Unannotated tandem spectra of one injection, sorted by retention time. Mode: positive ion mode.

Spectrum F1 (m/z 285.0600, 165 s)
```
104.9668 280
203.0246 63
225.0277 999
```

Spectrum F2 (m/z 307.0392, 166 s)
```
164.1513 59
167.0472 198
225.0027 999
261.2399 46
289.2738 94
```

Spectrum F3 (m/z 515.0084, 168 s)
```
104.9922 339
186.9957 999
268.9988 437
```

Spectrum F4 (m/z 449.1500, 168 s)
```
260.9926 53
337.0243 382
393.0869 999
449.1482 138
```

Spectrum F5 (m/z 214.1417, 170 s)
```
115.1530 307
124.0835 58
126.1685 61
135.1288 91
150.1516 56
151.0314 76
158.0609 115
172.0873 67
186.2288 140
196.1798 999
197.2193 413
```

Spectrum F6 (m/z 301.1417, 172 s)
```
174.1427 42
196.1757 999
197.0745 129
213.1312 60
215.2484 58
226.2377 54
227.1819 58
231.1635 72
241.2382 236
243.0906 51
245.1293 103
255.1675 98
257.2328 90
259.2506 114
265.2437 95
269.2224 110
273.1407 152
282.2801 55
283.1455 561
284.1255 103
```

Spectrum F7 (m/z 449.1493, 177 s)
```
260.9928 66
337.0244 578
393.0869 999
449.1486 150
```

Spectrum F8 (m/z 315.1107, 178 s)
```
165.1192 73
169.1416 87
187.1158 341
209.1812 82
216.0794 76
217.2022 96
226.0724 175
227.1625 99
233.0908 62
244.2321 107
254.2078 56
255.2081 345
256.1697 75
257.2216 150
269.1609 279
271.3146 95
273.2109 135
279.1582 135
283.1222 500
287.1370 97
297.2007 999
298.2695 146
```

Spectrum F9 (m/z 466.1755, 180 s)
```
337.0245 211
393.0869 999
449.1490 105
```

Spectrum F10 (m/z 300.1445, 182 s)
```
123.1121 269
168.1643 999
210.1661 128
211.2310 66
229.1865 53
240.1591 46
265.1990 45
268.2392 44
272.2402 93
282.2111 290
283.1494 476
```

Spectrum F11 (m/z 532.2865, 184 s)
```
216.0991 320
243.1653 45
286.1277 66
298.1551 74
318.1644 115
416.2766 68
457.2820 999
500.2723 551
515.3829 131
523.4088 44
```

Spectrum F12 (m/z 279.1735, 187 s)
```
146.0342 999
174.1551 401
205.0288 106
```

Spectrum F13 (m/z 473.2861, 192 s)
```
302.1585 76
333.1697 162
373.1881 999
374.1213 40
417.2899 66
426.2887 194
455.1645 98
```

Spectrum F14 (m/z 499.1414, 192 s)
```
189.0315 223
198.9926 185
213.0083 70
245.0943 304
387.0166 318
443.0793 999
499.1418 96
```

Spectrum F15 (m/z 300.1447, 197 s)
```
123.1442 81
132.1058 78
141.1494 85
168.1394 83
169.2208 145
172.1933 150
174.0825 61
211.1965 56
212.2578 102
226.2407 107
236.8117 80
240.2043 183
241.0978 93
254.1335 104
258.2494 128
264.2484 88
268.2649 242
269.3102 309
271.2371 61
272.2509 175
282.1856 633
283.1662 999
```

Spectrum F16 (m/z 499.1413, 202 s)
```
189.0313 194
198.9923 154
213.0082 108
245.0939 274
361.2349 92
387.0161 295
443.0786 999
499.1412 102
```

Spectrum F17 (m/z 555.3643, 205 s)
```
166.1422 44
216.1294 188
298.2148 726
341.2445 231
423.3537 999
```

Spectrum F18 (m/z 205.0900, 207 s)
```
104.1125 47
109.0741 112
121.0758 54
135.0435 127
145.0831 111
147.1682 167
149.1494 953
159.1414 59
161.1793 106
163.1416 300
177.1699 262
185.1028 55
187.1772 999
188.2050 110
```

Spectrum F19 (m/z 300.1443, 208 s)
```
158.1247 23
160.1116 24
180.2295 22
182.0903 24
230.2121 29
237.1866 45
238.0325 24
239.2465 29
240.2240 54
254.1533 82
255.1774 28
257.2742 33
258.1734 56
264.1959 154
265.2581 42
268.1650 157
269.2375 61
272.2209 28
281.2183 49
282.2146 365
283.1647 405
300.1455 999
```

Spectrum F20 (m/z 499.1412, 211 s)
```
189.0314 256
198.9925 211
245.0941 332
387.0164 317
443.0791 999
499.1418 83
```

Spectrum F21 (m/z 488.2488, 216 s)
```
123.0593 69
216.0772 951
274.1045 999
298.1904 76
356.3033 46
440.1151 43
471.2940 433
482.0534 113
```

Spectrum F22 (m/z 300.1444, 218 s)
```
160.1832 125
168.0837 48
197.1440 54
202.2358 57
225.2505 71
240.2287 93
241.2023 63
254.2543 140
255.1370 100
265.1453 59
267.2792 52
268.2060 194
271.3101 66
272.2196 118
281.3031 75
282.1753 673
283.1459 999
283.8693 56
```

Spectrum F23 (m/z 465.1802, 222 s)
```
331.1273 42
387.1926 610
409.1337 421
433.1719 999
```

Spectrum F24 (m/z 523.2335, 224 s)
```
211.2318 52
393.2190 111
396.1446 41
407.2895 49
423.1143 50
425.2659 68
433.2274 61
435.3275 42
444.5165 64
451.2867 49
458.8403 237
461.2123 86
463.2358 554
465.1291 999
467.0996 93
479.2061 69
487.3495 56
491.0410 138
504.5038 82
505.3033 420
506.1996 318
514.5436 227
```

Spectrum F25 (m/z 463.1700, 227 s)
```
275.0084 168
351.0397 194
407.1024 999
463.1693 654
```

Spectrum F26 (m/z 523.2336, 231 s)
```
115.9876 392
119.9312 385
122.0972 405
130.9660 378
131.0348 331
179.1244 388
185.1208 396
205.1765 480
396.1734 372
433.1518 999
450.1042 379
465.1806 785
```

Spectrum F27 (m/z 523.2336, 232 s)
```
393.2706 45
408.9884 47
433.5003 54
458.8406 66
460.9898 60
462.7290 79
463.4025 210
465.0686 999
491.2070 73
495.2759 49
504.4019 64
505.3825 272
506.2867 127
514.6653 352
```

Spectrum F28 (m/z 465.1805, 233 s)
```
331.1194 43
387.1241 643
408.2509 49
409.1046 350
433.1135 999
```

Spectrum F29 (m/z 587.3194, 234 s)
```
159.0636 44
216.0825 679
298.1639 91
373.1901 999
416.2778 45
449.2861 99
455.2478 47
529.2318 123
540.3024 104
```

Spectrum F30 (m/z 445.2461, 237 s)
```
90.1251 154
93.0415 149
104.8956 153
128.1172 147
133.0868 183
157.0535 146
160.0244 157
203.1420 162
271.2062 440
315.2446 162
399.1585 169
445.2454 999
```

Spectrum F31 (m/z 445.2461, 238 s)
```
237.0649 46
253.1699 44
271.2146 184
313.2900 46
357.1920 43
384.2607 47
385.0562 122
387.1237 112
389.1628 48
399.4504 53
400.7393 46
409.2757 55
413.2759 102
417.3444 40
426.3645 64
427.2923 622
428.2578 999
429.0292 335
436.8139 41
```

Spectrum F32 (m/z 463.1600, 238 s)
```
275.0084 163
351.0397 208
407.1024 999
```

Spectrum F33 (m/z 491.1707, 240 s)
```
393.1083 188
435.1127 267
448.2816 43
449.1786 999
```

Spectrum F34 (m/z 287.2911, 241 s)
```
104.0571 101
128.0438 125
147.0686 999
269.1352 78
```

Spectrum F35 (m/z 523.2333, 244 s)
```
435.4247 45
463.0215 273
465.1749 999
505.2851 182
506.2091 374
513.9483 43
```

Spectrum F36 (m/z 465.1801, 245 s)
```
387.1844 620
408.1751 43
409.1401 389
433.1671 999
```

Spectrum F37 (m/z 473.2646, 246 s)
```
372.1919 47
413.1171 65
415.0989 51
425.3706 605
426.1815 61
427.3198 42
437.4224 60
455.3570 168
456.3059 46
461.7103 57
467.4018 999
```

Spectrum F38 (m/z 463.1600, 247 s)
```
275.0082 109
351.0395 173
407.1022 999
463.1659 391
```

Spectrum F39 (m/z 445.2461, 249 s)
```
385.1991 77
427.2465 569
428.2971 999
429.1883 150
```

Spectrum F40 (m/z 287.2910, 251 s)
```
104.0693 122
128.0568 135
147.1089 999
227.2127 58
243.1480 43
259.2652 86
269.1071 215
```

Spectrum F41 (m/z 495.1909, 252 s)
```
369.1582 141
439.0948 999
495.1948 136
```

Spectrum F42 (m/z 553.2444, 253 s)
```
465.2480 58
480.9567 76
493.1861 114
495.1483 999
535.1966 130
```

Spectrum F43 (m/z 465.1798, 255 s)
```
387.1798 614
409.1202 551
433.1165 999
```

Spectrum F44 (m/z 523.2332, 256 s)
```
463.3179 142
465.1240 999
505.1054 117
```

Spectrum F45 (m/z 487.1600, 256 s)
```
387.3070 7
427.2160 9
429.2953 6
431.1489 12
439.9718 31
443.2382 6
451.3897 5
455.1826 8
469.1437 29
470.2169 7
482.1271 12
487.1622 999
```

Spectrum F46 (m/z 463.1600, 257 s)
```
275.0084 99
351.0397 177
407.1024 999
463.1654 299
```

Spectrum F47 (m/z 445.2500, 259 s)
```
173.1446 58
255.2708 75
256.0356 61
313.2572 88
315.2236 65
333.1595 56
345.3791 64
349.1788 86
373.3262 67
385.2494 248
387.3456 138
400.2664 78
402.2469 147
403.1623 72
409.4854 288
410.2686 112
413.3826 85
426.3319 139
427.3191 999
428.3532 477
429.2315 733
437.0222 176
```

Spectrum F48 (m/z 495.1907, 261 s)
```
369.2024 141
439.1099 999
```

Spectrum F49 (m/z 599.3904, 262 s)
```
159.0103 46
166.1458 51
184.1602 340
202.0861 52
216.0956 680
298.2212 999
302.1621 241
385.2392 627
416.2000 329
459.3454 42
467.3652 518
499.2957 412
546.9648 42
```

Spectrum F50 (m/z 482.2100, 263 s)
```
440.0861 93
464.4754 102
465.1430 999
```

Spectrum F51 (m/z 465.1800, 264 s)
```
331.1712 43
387.2182 634
408.2126 71
409.1574 278
433.1659 999
```

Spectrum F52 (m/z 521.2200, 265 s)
```
123.0764 210
211.2334 412
237.1994 231
390.3858 212
391.4194 202
433.3133 338
444.2943 237
461.2604 685
463.3365 320
465.2879 176
469.5194 446
475.1989 262
477.1637 290
479.3415 162
485.3084 289
486.3157 163
493.3893 188
502.6780 435
503.3463 999
504.2982 971
509.8108 465
512.5737 214
```

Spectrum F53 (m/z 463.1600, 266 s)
```
275.0081 92
351.0394 178
407.1020 999
463.1650 263
```

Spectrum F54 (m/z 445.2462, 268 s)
```
197.1632 103
206.2237 91
255.1000 190
257.2405 118
307.3466 126
313.1002 142
315.1068 165
325.3070 112
333.0679 210
357.3813 98
385.3279 483
387.2163 213
389.1358 89
398.3029 96
403.7394 171
409.2643 235
413.3484 128
427.2938 999
428.4575 620
429.1840 634
436.6766 130
439.4008 111
```

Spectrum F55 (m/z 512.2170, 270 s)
```
341.2231 53
452.1938 67
453.2315 76
467.2396 196
469.4997 94
476.3456 99
494.2270 132
495.2469 999
```

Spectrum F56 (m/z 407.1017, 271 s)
```
351.0473 999
351.6751 44
365.0347 55
389.2341 153
```

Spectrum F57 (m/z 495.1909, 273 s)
```
369.1882 147
439.1085 999
495.1900 128
```

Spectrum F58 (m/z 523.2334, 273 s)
```
137.1151 63
211.0768 80
275.2084 45
304.1587 54
339.2285 43
353.1046 55
357.1734 48
385.4479 79
407.2043 53
425.1494 55
463.2270 620
464.0755 57
465.1698 999
467.1373 241
479.3504 75
480.9969 208
485.1535 135
487.2983 72
495.2093 56
500.4191 66
505.1999 344
517.2023 50
```

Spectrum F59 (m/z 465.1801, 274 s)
```
331.1470 45
387.1739 679
409.1159 388
433.1221 999
```

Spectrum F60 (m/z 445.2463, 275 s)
```
164.9793 129
203.0955 82
213.2662 148
253.1958 193
256.0998 396
269.2269 340
309.1735 208
357.1895 154
357.8631 114
361.2031 156
369.2398 80
371.4586 369
385.1983 205
387.1774 337
399.2083 124
409.2484 999
413.2516 186
417.3696 317
427.4087 591
428.4094 402
429.1246 998
436.9684 240
```

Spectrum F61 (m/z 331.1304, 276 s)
```
83.0990 110
101.0830 41
175.0193 745
181.0715 77
227.0855 104
231.0335 491
275.0847 999
313.1534 81
```

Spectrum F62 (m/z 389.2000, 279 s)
```
332.1346 278
333.1362 999
389.1991 282
```

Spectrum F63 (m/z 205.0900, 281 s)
```
104.1113 55
107.1042 45
135.0801 200
142.8323 57
145.1188 106
147.0378 78
149.0624 999
161.0422 140
163.1419 559
164.0512 49
168.9184 61
177.1967 485
187.2315 666
188.1782 151
```

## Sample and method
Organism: Homo sapiens
Acquired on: LTQ Velos ETD
This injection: method: LC-MS/MS lipidomics, positive mode; clinical group: reference population, no known metabolic disease; material: cerebrospinal fluid
Study: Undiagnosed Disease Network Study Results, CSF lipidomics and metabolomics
